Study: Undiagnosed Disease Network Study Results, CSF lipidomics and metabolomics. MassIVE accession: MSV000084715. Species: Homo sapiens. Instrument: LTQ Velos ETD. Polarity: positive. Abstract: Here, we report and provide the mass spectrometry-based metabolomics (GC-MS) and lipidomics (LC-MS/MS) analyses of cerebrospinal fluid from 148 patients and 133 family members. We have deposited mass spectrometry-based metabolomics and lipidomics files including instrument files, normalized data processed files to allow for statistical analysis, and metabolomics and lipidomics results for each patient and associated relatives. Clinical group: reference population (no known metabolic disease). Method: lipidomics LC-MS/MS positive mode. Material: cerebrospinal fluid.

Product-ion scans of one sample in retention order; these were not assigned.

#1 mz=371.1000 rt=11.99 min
111.044 11
129.055 13
266.999 46
281.051 5
285.010 44
355.070 100

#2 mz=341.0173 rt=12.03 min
81.114 5
267.209 5
281.082 5
285.349 16
295.234 5
298.324 5
323.296 13
325.009 100
325.981 52
327.054 7

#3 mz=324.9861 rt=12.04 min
86.094 5
114.115 100
125.160 13
127.017 6
177.113 18
182.198 5
199.190 25
213.144 6
250.121 4
250.774 6
252.028 5
261.290 11
268.091 16
269.087 4
281.025 15
282.186 10
283.124 13
289.141 35
307.258 54
308.099 14

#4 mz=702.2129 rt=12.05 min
149.044 8
207.033 4
223.063 26
266.998 16
281.051 28
285.010 17
299.060 12
341.018 35
355.070 100
359.029 18
371.099 9
429.087 8

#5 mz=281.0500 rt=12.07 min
73.016 6
150.178 4
151.047 10
152.149 5
161.098 6
165.074 6
168.129 12
188.198 5
193.115 12
205.061 30
207.144 100
214.883 5
220.925 7
222.887 8
235.250 8
239.155 23
246.282 8
253.174 5
262.135 12
263.295 91
264.251 8
265.037 8
267.065 11

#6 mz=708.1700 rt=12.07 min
449.130 40
672.288 42
673.093 100

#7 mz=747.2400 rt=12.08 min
369.265 16
375.016 18
376.171 23
377.008 15
387.996 10
413.228 12
449.138 14
451.047 25
469.266 22
504.407 18
541.484 14
543.496 12
548.334 16
573.481 10
592.426 14
628.606 13
633.193 21
653.502 24
657.642 12
661.466 20
662.953 34
665.124 22
672.599 20
673.306 12
686.720 24
687.361 40
688.510 45
689.461 65
700.094 13
707.934 14
708.903 14
712.595 12
715.434 12
729.439 71
730.533 100
732.280 13

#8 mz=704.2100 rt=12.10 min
208.988 9
223.087 23
224.103 8
225.070 9
281.164 6
283.212 6
297.118 12
298.076 7
299.097 9
315.003 9
315.955 5
316.991 5
355.105 17
356.138 11
357.025 18
371.111 29
372.093 16
373.120 44
429.155 25
430.167 15
431.057 48
445.060 37
446.032 34
447.044 81
520.033 5
521.115 9
653.273 13
667.317 9
668.594 36
669.234 100
687.105 5

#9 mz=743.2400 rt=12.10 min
184.177 18
227.057 23
340.898 38
384.212 41
395.048 20
424.509 45
429.189 56
457.391 7
465.437 27
473.490 24
491.320 26
497.702 25
503.017 40
517.437 42
518.978 28
521.222 8
555.416 14
561.228 75
620.471 49
624.372 16
625.398 54
628.058 44
637.380 29
657.413 40
659.005 84
664.980 26
675.200 17
675.870 23
679.396 7
682.396 46
683.464 100
684.380 64
685.755 50
687.577 16
708.399 8
725.592 64

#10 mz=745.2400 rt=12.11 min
223.121 9
298.934 12
372.182 19
374.963 55
449.135 16
450.053 40
462.028 12
535.443 11
588.237 25
643.710 48
655.893 21
668.633 32
681.371 27
687.258 29
688.690 21
699.785 33
710.477 35
723.586 49
727.358 100
728.030 31

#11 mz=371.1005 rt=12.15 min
111.043 6
129.055 5
149.045 7
241.061 5
266.999 100
281.052 12
285.010 90
299.062 5
339.042 5
355.070 89

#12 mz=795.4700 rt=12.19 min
437.197 16
611.390 18
737.338 100

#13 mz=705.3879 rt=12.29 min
165.031 4
195.042 69
405.240 100
439.128 55
495.191 34

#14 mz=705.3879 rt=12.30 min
405.244 100
495.143 18
649.314 17

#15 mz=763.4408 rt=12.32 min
385.184 8
404.839 7
528.228 8
613.988 9
620.583 8
631.329 9
645.365 26
647.142 31
662.653 13
665.504 8
673.707 14
678.306 36
678.984 14
681.090 32
686.895 9
698.712 8
699.445 10
701.396 8
703.459 68
705.245 100
706.238 32
707.245 10
718.542 13
719.308 12
720.520 8
721.417 16
727.239 60
728.404 11
731.735 15
734.384 15
741.846 9
744.617 8
745.520 69
746.447 51
747.737 9
754.947 11

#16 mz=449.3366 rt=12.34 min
111.122 43
116.123 100
174.929 48
218.053 49
220.780 46
241.071 50
295.115 62
313.269 50
349.229 50
353.882 45
396.060 49
426.010 47
428.941 55

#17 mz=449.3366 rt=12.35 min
99.128 11
141.163 21
219.124 5
221.088 11
277.228 5
287.167 7
289.248 18
290.191 21
291.181 57
306.900 15
308.249 18
309.247 19
329.046 5
330.357 5
331.734 11
344.052 5
345.256 11
346.786 9
361.240 6
364.115 17
389.006 37
390.016 35
390.953 40
391.915 12
392.968 9
403.458 7
405.206 14
413.042 28
413.842 13
414.748 7
417.497 63
421.201 6
431.248 100
432.259 36
433.134 60
440.935 18

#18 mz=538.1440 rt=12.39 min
137.170 63
173.081 55
184.073 98
269.855 58
283.047 100
403.693 70
408.375 82
418.797 66

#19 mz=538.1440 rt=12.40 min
281.175 5
478.276 8
479.342 6
480.412 11
505.250 5
520.990 100
532.387 5

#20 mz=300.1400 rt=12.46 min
93.108 5
157.919 4
168.183 6
180.966 14
184.227 6
196.178 6
209.019 18
215.068 12
217.063 100
218.085 60
226.155 11
227.964 11
239.989 43
240.958 14
242.103 21
244.127 12
244.979 7
246.057 8
255.219 10
257.045 7
259.132 7
282.183 33
283.191 92
288.110 6

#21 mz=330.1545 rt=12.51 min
73.095 9
130.152 8
145.143 18
148.073 4
186.105 100
187.099 7
189.186 5
207.085 49
213.103 11
216.805 6
221.249 7
238.231 16
244.909 18
254.143 7
255.228 16
256.323 19
258.165 38
267.161 4
268.328 71
270.104 97
271.045 27
272.210 23
274.087 4
286.094 4
287.221 25
288.094 21
288.860 7
293.956 7
302.169 5
311.268 26
312.287 84
313.238 57

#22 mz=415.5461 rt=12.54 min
115.072 100

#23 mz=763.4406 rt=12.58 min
195.042 17
405.239 100
439.128 31
495.191 50
705.394 7
763.438 58

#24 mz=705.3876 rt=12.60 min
165.031 4
195.042 71
405.240 100
439.129 55
495.191 35

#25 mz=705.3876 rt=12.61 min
405.209 100
495.125 18
649.271 17

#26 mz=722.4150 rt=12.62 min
123.010 15
133.086 100
147.081 25
155.172 15
186.849 17
247.206 68
282.828 18
291.232 75
301.820 14
390.055 17
405.242 72
500.992 15
502.139 19
643.290 18
656.862 16

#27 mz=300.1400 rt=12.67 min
123.133 5
168.085 5
190.030 6
198.085 5
217.185 6
218.241 9
227.250 8
240.133 34
241.126 16
244.166 7
245.277 22
252.046 5
254.260 22
257.229 5
259.053 9
282.275 57
283.246 100
283.981 5

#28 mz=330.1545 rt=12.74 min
125.096 1
130.087 2
145.097 8
185.996 22
187.023 2
189.024 1
197.018 1
199.129 1
207.172 4
220.174 1
237.251 3
251.266 1
255.230 3
256.143 2
257.142 1
258.055 4
268.250 9
271.991 9
273.011 3
283.337 1
287.154 1
288.221 1
289.855 2
292.236 1
294.176 2
295.178 3
311.257 7
312.346 15
313.244 4
322.217 1
330.151 100

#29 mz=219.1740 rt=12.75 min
57.012 6
82.096 5
120.931 9
123.058 9
131.067 6
135.104 21
149.165 13
159.122 77
163.146 100
171.179 10
177.230 27
177.995 12
183.115 8
201.203 35
202.238 24
203.085 9

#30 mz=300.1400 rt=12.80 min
168.088 6
199.209 5
214.878 5
225.255 6
240.164 14
240.878 12
242.065 23
243.970 5
245.149 10
258.144 9
270.213 10
282.173 43
283.227 100

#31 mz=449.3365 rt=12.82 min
100.940 11
108.050 11
112.999 24
150.027 13
169.026 100
208.892 12
220.787 9
220.801 10

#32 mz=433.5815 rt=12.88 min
133.098 100
275.184 6
289.068 7
320.899 4
359.377 10
397.368 5
402.141 20
415.400 20
416.224 15

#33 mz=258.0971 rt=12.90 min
89.988 4
110.109 5
116.121 6
129.143 10
139.001 5
143.150 7
156.125 5
166.156 8
167.105 11
172.224 9
173.085 5
183.108 33
186.004 9
198.122 18
198.952 18
200.198 4
201.092 5
209.845 11
212.209 18
216.958 19
219.859 8
222.137 10
226.949 7
229.034 12
235.091 7
239.240 6
240.116 100
241.182 48
254.108 5

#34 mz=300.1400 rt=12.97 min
168.051 8
182.968 7
189.202 9
213.134 5
221.172 5
228.100 8
240.255 6
241.033 24
243.033 9
254.277 6
264.142 6
282.155 48
283.279 100
284.266 6

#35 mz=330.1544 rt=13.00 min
73.003 11
131.093 11
136.980 5
145.122 38
157.060 5
175.108 15
186.007 100
201.109 8
207.185 41
213.246 9
215.053 11
226.882 5
229.286 8
236.054 5
238.278 14
239.301 6
244.868 13
253.009 7
255.243 8
256.292 23
257.944 32
259.140 14
268.303 88
269.272 25
270.291 58
272.042 30
272.884 5
285.147 6
286.321 5
288.250 13
288.869 8
294.171 6
295.104 7
311.282 19
312.344 67
313.217 23

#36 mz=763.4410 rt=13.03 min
184.073 5
313.119 4
369.182 7
391.222 4
439.128 26
495.191 55
496.193 5
579.380 76
580.384 11
705.391 8
763.436 100

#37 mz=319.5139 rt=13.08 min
89.002 11
109.150 9
151.199 63
161.029 7
164.097 6
165.122 19
180.076 5
181.811 5
185.994 6
189.171 5
191.184 11
199.218 8
203.135 13
205.060 7
209.185 7
212.997 6
219.275 28
234.968 26
237.123 9
255.069 8
259.069 38
259.929 20
261.018 41
262.073 8
263.128 27
273.305 9
277.285 26
278.082 12
278.953 6
283.016 9
284.960 9
287.238 15
291.113 5
301.291 100
302.189 13
303.277 9

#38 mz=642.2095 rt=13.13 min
149.044 4
221.086 4
223.063 13
225.044 5
237.079 50
266.999 11
281.051 28
285.010 12
299.061 9
341.017 23
355.070 100
359.028 10
371.104 4

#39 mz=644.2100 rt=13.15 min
223.091 6
225.058 5
355.146 7
356.066 8
357.108 14
371.101 16
372.056 6
373.075 23
445.095 5
446.126 4
447.147 18
594.978 100
595.709 6
609.114 19

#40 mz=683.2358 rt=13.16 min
301.228 4
595.045 7
627.342 100
